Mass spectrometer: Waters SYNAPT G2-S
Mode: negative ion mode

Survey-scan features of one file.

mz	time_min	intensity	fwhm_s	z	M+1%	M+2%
184.877	0.67	4.0e3	4	-	-	-
164.928	0.67	4.0e3	3	-	-	-
102.957	0.67	3.6e3	6	-	-	-
197.808	0.71	1.6e5	6	-	-	-
160.842	0.71	4.2e4	6	-	-	-
162.839	0.71	4.1e4	6	-	-	-
268.801	0.71	1.5e4	6	-	-	-
164.837	0.71	1.2e4	6	-	-	-
146.867	0.71	1.0e4	6	-	-	-
270.798	0.71	1.0e4	6	-	-	-
266.804	0.71	9.3e3	6	-	-	-
144.870	0.71	9.1e3	6	-	-	-
170.997	0.71	7.7e3	5	-	-	-
262.784	0.71	6.2e3	6	-	-	-
264.781	0.71	4.8e3	6	-	-	-
92.928	0.71	3.9e3	7	-	-	-
210.842	0.71	3.5e3	6	-	-	-
148.864	0.71	3.2e3	6	-	-	-
94.925	0.71	2.9e3	7	-	-	-
208.846	0.71	2.8e3	4	-	-	-
326.759	0.71	2.8e3	6	-	-	-
150.887	0.71	2.5e3	6	-	-	-
152.884	0.71	2.4e3	6	-	-	-
212.840	0.71	2.0e3	6	-	-	-
343.994	0.72	1.0e5	5	1	13	2
315.041	0.72	6.7e3	5	-	-	-
341.999	0.72	5.3e3	5	-	-	-
300.004	0.72	4.7e3	5	-	-	-
340.000	0.72	4.6e3	11	1	28	-
94.991	0.72	3.0e3	5	-	-	-
205.840	0.72	2.7e3	5	-	-	-
517.869	0.72	2.3e3	5	-	-	-
219.845	0.74	1.3e4	5	-	-	-
200.024	0.74	9.0e3	6	1	6	-
221.843	0.74	8.2e3	5	-	-	-
257.819	0.74	7.0e3	7	-	-	-
255.822	0.74	6.6e3	7	-	-	-
207.837	0.74	3.0e3	6	-	-	-
259.816	0.74	2.9e3	5	-	-	-
125.873	0.74	2.8e3	7	-	-	-
215.068	0.77	4.9e3	7	-	-	-
237.049	0.77	3.3e3	6	-	-	-
278.829	0.77	3.1e3	5	-	-	-
220.853	0.77	2.4e3	6	-	-	-
280.825	0.77	2.3e3	5	-	-	-
154.899	0.77	2.1e3	6	-	-	-
229.861	0.79	7.3e4	4	1	8	12
174.956	0.79	1.4e4	3	-	-	-
178.881	0.79	1.2e4	9	-	-	-
424.944	0.79	8.3e3	3	-	-	-
164.927	0.79	6.3e3	5	-	-	-
242.944	0.79	4.3e3	3	-	-	-
184.877	0.79	3.8e3	8	-	-	-
227.866	0.79	3.6e3	4	-	-	-
310.931	0.79	2.8e3	5	-	-	-
165.917	0.79	2.0e3	4	-	-	-
206.855	0.80	1.9e4	4	-	-	-
208.851	0.80	7.0e3	4	-	-	-
180.879	0.80	6.5e3	9	-	-	-
885.876	0.80	5.5e3	4	2	98	-
725.223	0.80	4.9e3	5	-	-	-
130.967	0.80	3.6e3	4	-	-	-
765.797	0.80	3.1e3	4	2	77	-
232.859	0.80	2.9e3	4	-	-	-
641.202	0.80	2.2e3	4	-	-	-
279.857	0.82	3.8e3	5	-	-	-
273.062	0.82	3.4e3	5	-	-	-
187.098	0.82	2.4e3	5	-	-	-
201.113	0.82	2.0e3	5	-	-	-
178.051	0.84	1.9e4	4	1	10	-
824.808	0.84	1.2e4	4	2	87	-
930.376	0.84	8.5e3	4	2	98	-
168.990	0.84	4.4e3	8	-	-	-
134.062	0.84	3.6e3	4	-	-	-
145.087	0.84	3.3e3	7	-	-	-
835.799	0.84	3.1e3	5	2	72	-
941.366	0.84	2.5e3	5	2	75	-
931.881	0.84	2.0e3	6	-	-	-
213.075	0.85	4.4e3	6	-	-	-
246.039	0.85	3.9e3	5	-	-	-
176.007	0.85	2.6e3	7	-	-	-
306.919	0.87	5.5e3	9	-	-	-
238.932	0.87	4.4e3	7	-	-	-
199.059	0.87	2.4e3	6	-	-	-
112.986	0.89	3.1e4	8	-	-	-
672.856	0.89	5.3e3	6	-	-	-
578.867	0.89	4.8e3	6	-	-	-
510.880	0.89	4.7e3	6	-	-	-
646.854	0.89	4.3e3	6	-	-	-
374.906	0.89	4.1e3	6	-	-	-
442.892	0.89	3.7e3	6	-	-	-
714.841	0.89	3.4e3	6	-	-	-
468.896	0.89	3.2e3	6	-	-	-
782.827	0.89	3.0e3	6	-	-	-
426.922	0.89	2.7e3	6	-	-	-
494.909	0.89	2.5e3	6	-	-	-
390.893	0.89	2.5e3	7	-	-	-
594.848	0.89	2.3e3	9	-	-	-
562.896	0.89	2.2e3	6	-	-	-
254.926	0.89	2.1e3	6	-	-	-
730.819	0.89	2.1e3	6	-	-	-
248.961	0.91	7.1e4	7	1	5	-
316.948	0.91	6.9e4	7	1	5	2
452.922	0.91	5.2e4	7	1	7	3
520.909	0.91	5.0e4	6	1	10	-
384.935	0.91	4.8e4	6	1	7	-
588.895	0.91	4.7e4	6	1	9	-
656.882	0.91	3.2e4	6	1	12	-
724.869	0.91	2.5e4	6	1	12	-
180.973	0.91	1.8e4	7	1	5	-
792.856	0.91	1.8e4	6	-	-	-
860.843	0.91	1.4e4	6	-	-	-
928.829	0.91	8.6e3	5	-	-	-
996.816	0.91	7.5e3	6	-	-	-
604.870	0.91	6.0e3	6	-	-	-
536.883	0.91	4.5e3	6	-	-	-
808.830	0.91	4.3e3	6	-	-	-
254.917	0.91	3.5e3	7	-	-	-
268.966	0.91	3.1e3	9	-	-	-
322.905	0.91	3.0e3	5	-	-	-
526.865	0.91	2.6e3	6	-	-	-
458.879	0.91	2.4e3	7	-	-	-
186.930	0.91	2.3e3	157	-	-	-
734.825	0.92	2.8e3	6	-	-	-
396.891	0.92	2.2e3	8	-	-	-
378.917	0.95	2.5e4	6	1	6	-
310.931	0.95	1.8e4	6	-	-	-
514.892	0.95	1.5e4	6	1	9	-
446.904	0.95	1.4e4	6	1	11	-
582.878	0.95	1.4e4	5	-	-	-
394.890	0.95	1.2e4	6	-	-	-
650.865	0.95	1.0e4	5	1	15	-
326.903	0.95	8.7e3	5	-	-	-
190.929	0.95	7.9e3	5	-	-	-
718.852	0.95	7.0e3	5	1	14	-
576.861	0.95	6.6e3	4	-	-	-
258.916	0.95	5.9e3	5	-	-	-
786.839	0.95	5.3e3	5	1	17	-
146.939	0.95	4.1e3	5	-	-	-
666.838	0.95	4.0e3	6	-	-	-
780.822	0.95	3.9e3	4	-	-	-
854.824	0.95	3.5e3	5	1	46	-
598.852	0.95	3.2e3	6	-	-	-
462.877	0.95	3.2e3	6	-	-	-
530.863	0.95	2.6e3	7	-	-	-
802.813	0.95	2.2e3	5	-	-	-
174.956	0.97	5.0e4	5	-	-	-
242.944	0.97	2.6e4	5	-	-	-
130.967	0.97	9.6e3	5	-	-	-
146.961	0.97	6.0e3	5	-	-	-
194.906	0.97	3.9e3	317	-	-	-
398.866	0.97	2.9e3	238	-	-	-
528.824	0.97	2.7e3	3	-	-	-
466.854	0.97	2.6e3	170	-	-	-
330.880	0.97	2.5e3	82	-	-	-
460.837	0.97	2.4e3	3	-	-	-
596.811	0.97	2.2e3	4	-	-	-
240.911	0.99	3.7e3	254	-	-	-
150.916	0.99	2.1e3	291	-	-	-
343.994	1.04	2.3e4	16	1	16	-
529.950	1.04	3.2e3	10	1	19	-
339.867	1.05	5.0e3	199	-	-	-
243.880	1.07	4.1e3	204	-	-	-
435.854	1.07	2.1e3	173	1	26	-
239.903	1.09	3.6e3	197	-	-	-
289.885	1.11	4.4e3	224	-	-	-
157.012	1.13	2.1e3	8	-	-	-
534.840	1.17	2.1e3	214	-	-	-
206.989	1.44	3.3e3	6	-	-	-
274.976	1.44	2.4e3	6	-	-	-
360.913	1.68	2.4e3	277	-	-	-
298.942	1.80	2.1e3	230	-	-	-
166.911	1.92	2.1e3	262	-	-	-
518.868	2.23	3.4e3	241	-	-	-
450.881	2.30	3.0e3	262	-	-	-
586.855	2.96	2.5e3	248	-	-	-
654.842	3.42	2.1e3	183	-	-	-
167.033	3.67	2.2e3	6	-	-	-
168.989	3.90	5.6e3	20	-	-	-
187.007	4.11	3.8e3	12	-	-	-
181.049	4.66	3.8e3	4	-	-	-
159.066	4.66	2.5e3	4	-	-	-
224.938	4.73	2.2e3	259	-	-	-
213.964	4.79	1.7e4	9	1	9	9
349.048	5.11	2.8e3	121	-	-	-
168.990	5.26	8.6e3	37	-	-	-
269.101	5.28	2.8e3	118	-	-	-
178.051	5.39	2.7e3	50	-	-	-
1150.964	5.54	5.8e3	8	2	112	-
1161.954	5.54	2.4e3	9	2	119	-
213.074	5.56	1.0e4	110	-	-	-
417.035	5.58	2.4e3	133	-	-	-
259.146	5.59	2.0e3	11	1	23	-
275.045	5.61	2.3e3	86	-	-	-
327.178	5.63	2.5e3	48	-	-	-
145.087	5.64	6.7e3	81	-	-	-
860.422	5.64	2.1e3	4	-	-	-
195.064	5.66	6.8e3	8	-	-	-
173.082	5.66	5.5e3	8	1	10	-
263.051	5.66	2.2e3	10	-	-	-
250.111	5.71	2.2e3	6	-	-	-
1005.417	5.76	2.1e3	9	2	117	-
144.046	5.84	1.4e4	11	1	14	-
271.116	5.86	2.7e3	97	-	-	-
173.082	5.89	4.6e3	5	-	-	-
263.051	5.89	2.8e3	5	-	-	-
195.064	5.89	2.5e3	5	-	-	-
295.077	5.89	2.3e3	111	-	-	-
347.134	5.91	2.0e3	7	-	-	-
283.116	5.94	3.6e3	127	-	-	-
225.074	5.94	2.5e3	59	-	-	-
157.087	5.96	3.2e3	64	-	-	-
431.051	5.96	3.2e3	124	-	-	-
363.064	5.99	3.8e3	112	-	-	-
215.129	5.99	3.4e3	137	-	-	-
137.025	6.04	2.0e3	14	-	-	-
261.160	6.09	2.5e3	11	-	-	-
261.134	6.14	3.0e3	5	-	-	-
227.090	6.18	1.9e4	109	1	12	4
389.988	6.18	2.0e3	116	-	-	-
1089.583	6.26	3.4e3	6	1	64	-
359.124	6.26	3.3e3	7	-	-	-
1133.609	6.29	6.4e3	7	1	68	21
189.017	6.29	4.2e3	5	-	-	-
250.987	6.29	2.8e3	4	-	-	-
121.030	6.31	4.4e3	5	-	-	-
782.875	6.31	2.1e3	6	2	72	-
1177.636	6.32	5.8e3	6	1	61	-
187.098	6.34	2.5e4	7	1	10	-
209.080	6.34	2.3e4	7	1	11	-
125.098	6.34	4.3e3	8	-	-	-
345.054	6.34	3.3e3	8	-	-	-
271.049	6.34	2.4e3	8	-	-	-
277.067	6.36	5.6e3	8	1	15	-
242.109	6.36	3.4e3	71	1	24	-
413.041	6.36	2.4e3	6	-	-	-
213.056	6.39	5.8e3	6	-	-	-
159.103	6.41	1.7e4	96	-	-	-
334.029	6.41	4.1e3	30	-	-	-
196.984	6.41	3.1e3	8	-	-	-
401.015	6.41	2.0e3	29	1	33	-
383.095	6.44	6.8e3	5	1	19	-
315.108	6.44	4.1e3	6	-	-	-
229.144	6.46	4.6e3	82	1	20	-
445.066	6.46	3.0e3	79	-	-	-
741.375	6.46	2.4e3	4	-	-	-
341.194	6.47	3.8e3	71	-	-	-
355.209	6.49	6.5e3	47	1	23	-
289.060	6.49	3.1e3	111	-	-	-
303.076	6.51	3.3e3	90	1	19	-
514.282	6.52	9.6e4	5	1	27	9
582.269	6.52	1.1e4	5	1	34	-
333.028	6.54	1.6e4	26	-	-	-
1031.577	6.54	2.8e3	4	-	-	-
335.026	6.54	2.4e3	26	-	-	-
241.106	6.56	2.6e4	70	-	-	-
377.080	6.56	3.6e3	85	1	19	-
317.150	6.58	3.0e3	6	-	-	-
285.131	6.58	2.9e3	87	-	-	-
173.118	6.59	2.5e4	88	1	11	-
921.669	6.59	4.0e3	4	-	-	-
588.268	6.62	2.8e4	5	2	62	-
599.259	6.62	1.5e4	5	2	55	-
610.250	6.62	7.6e3	5	2	61	-
1177.542	6.62	3.5e3	5	1	71	-
621.241	6.62	2.6e3	5	-	-	-
150.002	6.66	3.8e4	4	1	8	5
375.165	6.66	2.3e3	8	-	-	-
199.098	6.67	1.1e4	11	1	13	-
99.009	6.67	2.6e3	10	-	-	-
231.160	6.67	2.1e3	65	-	-	-
1034.752	6.69	6.0e3	4	1	59	-
335.134	6.69	3.6e3	6	1	34	-
385.110	6.71	6.0e3	5	-	-	-
317.123	6.71	5.5e3	5	1	19	-
353.062	6.71	3.2e3	7	-	-	-
297.131	6.72	3.7e3	75	-	-	-
319.166	6.74	6.2e3	5	1	19	14
341.147	6.74	2.3e3	5	-	-	-
273.062	6.76	1.6e5	26	1	19	8
255.051	6.76	1.7e4	25	1	17	8
171.103	6.76	9.5e3	15	1	12	-
369.225	6.76	7.9e3	35	-	-	-
239.090	6.76	4.8e3	16	1	18	-
319.067	6.78	8.1e3	31	1	25	13
287.077	6.78	2.6e3	23	-	-	-
152.968	6.78	2.5e3	19	-	-	-
511.108	6.78	2.3e3	12	1	52	-
213.113	6.78	2.2e3	6	-	-	-
341.091	6.82	4.3e3	7	1	20	-
586.079	6.84	2.3e3	66	-	-	-
245.176	6.84	2.1e3	67	-	-	-
201.113	6.89	2.4e4	4	-	-	-
223.095	6.89	1.6e4	4	-	-	-
291.082	6.89	2.9e3	4	-	-	-
183.103	6.89	2.8e3	4	-	-	-
319.139	6.91	1.1e5	5	1	16	3
387.126	6.91	9.8e4	5	1	15	3
175.025	6.91	2.7e4	5	1	7	-
113.025	6.91	2.0e4	5	-	-	-
523.100	6.91	1.1e4	5	1	20	-
529.260	6.91	8.6e3	5	1	27	-
377.097	6.91	3.4e3	5	-	-	-
449.096	6.91	3.1e3	5	-	-	-
211.095	6.91	2.7e3	6	-	-	-
543.277	6.91	2.6e3	5	-	-	-
659.073	6.91	2.5e3	5	-	-	-
431.152	6.91	2.3e3	4	-	-	-
143.108	6.92	1.7e4	5	-	-	-
455.113	6.92	1.3e4	5	1	22	-
661.265	6.92	1.3e4	3	-	-	-
515.245	6.92	8.8e3	5	1	32	-
591.087	6.92	7.0e3	5	-	-	-
419.063	6.92	2.8e3	4	-	-	-
517.083	6.92	2.7e3	4	-	-	-
597.248	6.92	2.3e3	6	-	-	-
301.129	6.96	8.7e4	8	1	13	3
309.095	6.96	2.8e3	18	-	-	-
243.160	6.99	4.5e3	66	-	-	-
459.082	6.99	2.6e3	75	-	-	-
536.097	6.99	2.0e3	59	1	50	-
257.175	7.00	4.0e3	77	-	-	-
185.118	7.04	6.5e3	48	1	14	-
253.106	7.04	3.9e3	43	-	-	-
311.147	7.04	3.5e3	59	-	-	-
383.240	7.06	6.8e3	40	1	28	-
345.155	7.06	3.7e3	4	-	-	-
367.136	7.06	2.4e3	3	-	-	-
323.108	7.07	2.7e3	85	1	23	-
391.095	7.09	3.3e3	77	-	-	-
59.014	7.09	2.6e3	120	-	-	-
187.134	7.11	3.2e4	72	-	-	-
255.121	7.11	3.1e4	74	1	14	-
299.147	7.11	3.2e3	52	-	-	-
279.122	7.11	2.0e3	7	-	-	-
325.162	7.12	2.6e3	30	-	-	-
376.101	7.17	1.0e4	5	1	24	-
165.979	7.19	1.2e6	5	1	7	7
354.946	7.19	6.0e4	4	-	-	-
394.886	7.19	5.6e4	6	1	16	55
134.007	7.19	4.6e4	5	1	9	4
362.086	7.19	8.7e3	5	-	-	-
390.117	7.19	5.6e3	5	-	-	-
398.880	7.19	4.4e3	6	-	-	-
295.936	7.19	3.1e3	5	-	-	-
233.966	7.19	3.1e3	5	-	-	-
181.974	7.20	3.0e4	8	1	10	10
150.002	7.20	2.0e4	8	1	7	6
262.976	7.20	4.9e3	8	-	-	-
263.877	7.24	3.2e3	8	-	-	-
317.091	7.24	3.1e3	82	-	-	-
265.875	7.24	2.8e3	6	-	-	-
397.256	7.27	6.8e3	44	1	27	-
686.182	7.27	3.2e3	40	1	64	-
267.121	7.27	2.7e3	81	1	19	-
295.009	7.27	2.0e3	45	-	-	-
341.014	7.29	4.0e3	55	1	24	-
188.138	7.29	3.6e3	76	-	-	-
227.129	7.29	2.8e3	6	-	-	-
201.150	7.31	2.7e4	82	-	-	-
271.191	7.31	2.8e3	91	-	-	-
313.163	7.32	2.6e3	46	-	-	-
503.212	7.32	2.0e3	6	-	-	-
215.129	7.35	1.9e4	5	-	-	-
237.111	7.35	1.4e4	5	-	-	-
197.119	7.35	2.4e3	6	-	-	-
225.113	7.37	5.6e3	7	1	14	-
239.990	7.39	4.6e3	4	-	-	-
261.010	7.40	1.4e4	4	-	-	-
315.134	7.42	2.7e3	10	1	20	-
202.153	7.44	3.5e3	77	-	-	-
405.111	7.44	2.8e3	61	-	-	-
331.107	7.46	2.4e3	76	-	-	-
242.176	7.49	3.1e4	5	-	-	-
264.158	7.49	5.8e3	5	-	-	-
411.272	7.49	5.4e3	37	1	27	-
417.212	7.49	4.0e3	5	-	-	-
310.163	7.49	3.6e3	4	-	-	-
429.249	7.51	4.6e3	5	1	24	-
497.235	7.51	2.4e3	6	-	-	-
271.083	7.51	2.4e3	53	-	-	-
401.087	7.54	2.8e3	4	-	-	-
270.140	7.55	4.4e3	67	-	-	-
337.124	7.57	2.4e3	62	-	-	-
329.233	7.62	3.9e3	6	1	24	-
473.098	7.62	2.5e3	64	-	-	-
269.137	7.64	2.6e4	71	-	-	-
275.026	7.69	2.1e4	5	-	-	-
431.227	7.69	9.3e3	9	1	24	-
277.023	7.69	7.9e3	5	-	-	-
453.210	7.69	4.7e3	5	-	-	-
531.243	7.74	3.3e3	5	-	-	-
323.148	7.74	2.1e3	22	-	-	-
425.287	7.75	3.9e3	56	-	-	-
241.144	7.75	2.5e3	5	-	-	-
229.144	7.77	1.4e4	4	1	10	-
251.127	7.77	8.2e3	4	-	-	-
439.303	7.81	3.2e3	44	-	-	-
179.072	7.81	2.7e3	5	-	-	-
238.077	7.81	2.5e3	35	2	34	-
